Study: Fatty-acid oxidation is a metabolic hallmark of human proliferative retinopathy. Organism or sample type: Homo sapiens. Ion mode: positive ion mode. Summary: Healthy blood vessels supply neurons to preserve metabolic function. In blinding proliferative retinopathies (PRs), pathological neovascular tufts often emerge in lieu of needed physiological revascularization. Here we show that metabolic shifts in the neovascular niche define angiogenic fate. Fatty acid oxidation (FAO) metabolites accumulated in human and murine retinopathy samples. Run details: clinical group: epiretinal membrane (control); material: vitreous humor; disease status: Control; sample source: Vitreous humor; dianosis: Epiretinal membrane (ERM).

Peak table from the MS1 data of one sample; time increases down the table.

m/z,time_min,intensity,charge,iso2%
200.044,4.84,8.4e4,-,-
151.061,4.85,8.4e5,-,-
221.063,4.85,1.4e5,-,-
150.020,4.85,1.2e5,-,-
197.001,4.85,1.2e5,-,-
167.070,4.85,1.0e5,-,-
224.085,4.85,9.5e4,-,-
125.964,4.85,8.0e4,-,-
138.049,4.86,1.1e6,-,-
244.079,4.86,4.7e5,-,-
275.993,4.86,4.4e5,1,-
165.983,4.86,2.7e5,-,-
195.102,4.86,2.5e5,-,-
383.116,4.86,2.0e5,-,-
258.118,4.86,2.0e5,-,-
101.060,4.86,1.8e5,-,-
290.009,4.86,1.5e5,-,-
220.045,4.86,1.3e5,-,-
627.534,4.86,1.1e5,-,-
77.039,4.86,1.1e5,-,-
143.107,4.86,8.7e4,-,-
180.065,4.86,2.5e5,-,-
240.152,4.86,1.4e5,-,-
365.105,4.88,2.7e5,-,-
203.048,4.88,1.1e5,-,-
112.039,4.88,9.8e4,-,-
302.098,4.88,7.9e4,-,-
239.149,4.89,1.5e6,-,-
161.096,4.89,1.2e5,-,-
203.058,4.89,1.0e5,-,-
79.021,4.90,9.8e5,-,-
135.102,4.90,6.9e5,-,-
138.043,4.90,4.7e5,-,-
269.088,4.90,1.9e5,-,-
133.086,4.90,1.7e5,-,-
240.108,4.90,1.6e5,-,-
142.086,4.90,1.5e5,-,-
324.080,4.90,1.2e5,-,-
256.175,4.90,1.2e5,-,-
111.117,4.90,1.0e5,-,-
179.107,4.90,7.8e4,-,-
144.065,4.91,7.9e5,-,-
160.097,4.91,5.3e5,1,-
235.182,4.91,1.9e5,-,-
142.004,4.91,1.4e5,-,-
215.087,4.91,1.0e5,-,-
257.113,4.91,7.9e4,-,-
216.085,4.92,1.5e6,-,-
122.024,4.92,1.1e5,-,-
212.074,4.93,3.8e5,-,-
160.023,4.93,3.3e5,-,-
228.069,4.93,2.1e5,-,-
182.104,4.93,1.4e5,-,-
373.038,4.93,9.6e4,-,-
291.070,4.93,8.8e5,1,-
259.104,4.93,6.3e5,1,-
443.278,4.93,2.6e5,1,-
215.089,4.93,2.2e5,-,-
279.048,4.93,2.2e5,-,-
127.061,4.93,2.2e5,-,-
110.035,4.93,9.3e4,-,-
233.063,4.94,5.2e5,1,-
159.030,4.94,4.6e5,-,-
214.084,4.94,2.4e5,-,-
195.109,4.94,1.6e5,-,-
120.065,4.94,1.2e5,-,-
277.089,4.94,9.3e4,-,-
158.117,4.94,8.5e4,-,-
293.074,4.95,7.9e5,1,-
142.996,4.95,1.0e5,-,-
236.137,4.95,8.6e4,-,-
281.086,4.96,2.2e5,-,-
254.148,4.96,1.7e5,-,-
194.115,4.96,1.3e5,-,-
199.108,4.97,4.2e5,-,-
370.248,4.98,2.4e5,-,-
195.118,4.98,1.9e5,1,-
175.058,4.98,1.2e5,-,-
123.092,4.99,6.9e5,-,-
217.107,4.99,5.8e5,-,-
185.092,4.99,1.8e5,-,-
407.199,4.99,1.4e5,-,-
635.454,4.99,1.2e5,-,-
77.039,4.99,1.0e5,-,-
127.075,4.99,8.5e4,-,-
195.107,4.99,8.0e4,-,-
182.985,5.00,1.2e6,-,-
449.149,5.00,2.9e5,1,-
214.095,5.00,2.6e5,-,-
153.127,5.00,8.9e4,-,-
466.175,5.00,1.2e5,1,-
236.141,5.01,1.0e6,1,-
613.472,5.01,8.6e5,1,7
159.030,5.01,4.2e5,-,-
385.217,5.01,2.1e5,1,-
198.097,5.01,1.3e5,-,-
273.092,5.01,1.0e5,-,-
351.203,5.03,1.1e5,-,-
438.162,5.03,1.1e5,-,-
192.105,5.04,1.3e5,-,-
199.054,5.04,7.9e4,-,-
159.030,5.05,4.1e5,-,-
214.084,5.05,2.3e5,-,-
195.102,5.05,1.9e5,-,-
73.065,5.06,4.6e5,-,-
128.107,5.06,2.1e5,-,-
173.081,5.06,1.0e5,-,-
77.039,5.07,1.1e5,-,-
213.123,5.07,1.0e5,-,-
268.104,5.08,5.8e5,1,-
177.066,5.10,1.9e5,-,-
127.075,5.10,8.4e4,-,-
136.039,5.11,1.4e6,1,-
154.050,5.11,1.2e6,1,-
175.048,5.11,1.1e6,1,-
215.095,5.11,8.4e4,-,-
227.150,5.12,9.3e4,-,-
100.076,5.13,6.0e5,-,-
298.115,5.14,2.2e5,-,-
173.081,5.14,9.7e4,-,-
436.308,5.14,7.9e4,-,-
451.164,5.14,2.3e5,1,-
320.096,5.14,1.8e5,-,-
273.048,5.14,1.5e5,-,-
257.074,5.15,1.3e6,1,-
166.072,5.15,2.2e5,-,-
80.948,5.16,1.8e5,-,-
89.060,5.17,3.8e5,-,-
109.032,5.17,2.7e5,-,-
233.063,5.18,4.8e5,-,-
352.232,5.19,1.5e5,-,-
227.212,5.20,1.0e5,-,-
270.218,5.20,9.1e4,-,-
123.080,5.20,8.5e4,-,-
227.175,5.21,2.4e5,-,-
137.046,5.21,1.4e5,-,-
141.102,5.21,9.8e4,-,-
483.376,5.21,7.8e4,-,-
116.071,5.22,6.1e5,-,-
214.084,5.22,1.9e5,-,-
103.956,5.22,1.7e5,-,-
125.071,5.22,8.7e4,-,-
177.102,5.23,1.9e5,-,-
213.983,5.23,9.0e4,-,-
271.092,5.27,1.0e5,-,-
98.512,5.27,8.5e5,-,-
159.030,5.27,3.8e5,-,-
184.986,5.27,1.9e5,-,-
139.988,5.27,1.4e5,-,-
109.022,5.27,8.8e4,-,-
110.020,5.28,1.2e6,-,-
283.175,5.28,1.1e6,1,-
300.202,5.28,6.7e5,1,-
257.113,5.28,5.7e5,1,-
187.144,5.28,2.4e5,-,-
214.084,5.28,2.1e5,-,-
190.050,5.28,1.7e5,-,-
89.507,5.28,1.6e5,-,-
451.164,5.29,3.3e5,1,-
128.071,5.29,2.5e5,-,-
224.012,5.29,1.2e5,-,-
181.988,5.29,1.0e5,-,-
111.020,5.29,9.7e4,-,-
188.054,5.30,3.0e5,-,-
145.097,5.30,1.1e5,-,-
216.973,5.30,9.3e4,-,-
166.072,5.31,8.9e5,1,-
195.123,5.31,2.4e5,1,-
217.107,5.32,6.2e5,-,-
237.054,5.32,3.0e5,1,-
120.011,5.33,2.7e5,-,-
201.984,5.34,1.2e6,1,9
114.091,5.34,1.0e6,-,-
144.009,5.34,1.3e5,-,-
199.083,5.34,1.0e5,-,-
221.064,5.34,8.2e4,-,-
165.113,5.34,2.0e5,-,-
178.090,5.34,1.8e5,-,-
181.072,5.35,1.8e5,-,-
245.948,5.35,1.2e5,-,-
209.165,5.36,4.6e5,-,-
100.112,5.36,3.4e5,-,-
245.074,5.36,1.9e5,-,-
74.096,5.37,1.2e6,-,-
214.084,5.37,2.3e5,-,-
550.628,5.38,9.4e5,1,7
205.063,5.38,9.6e4,-,-
505.389,5.39,1.2e5,2,-
100.112,5.40,7.1e5,-,-
522.597,5.41,3.2e5,1,-
272.233,5.41,2.5e5,1,-
227.564,5.41,2.0e5,-,-
453.343,5.41,1.7e5,1,-
226.788,5.41,1.1e5,-,-
776.557,5.41,8.5e4,1,-
228.172,5.41,9.6e5,1,-
181.053,5.41,5.3e5,1,-
203.035,5.41,3.1e5,-,-
265.131,5.41,2.4e5,-,-
475.326,5.41,2.0e5,1,-
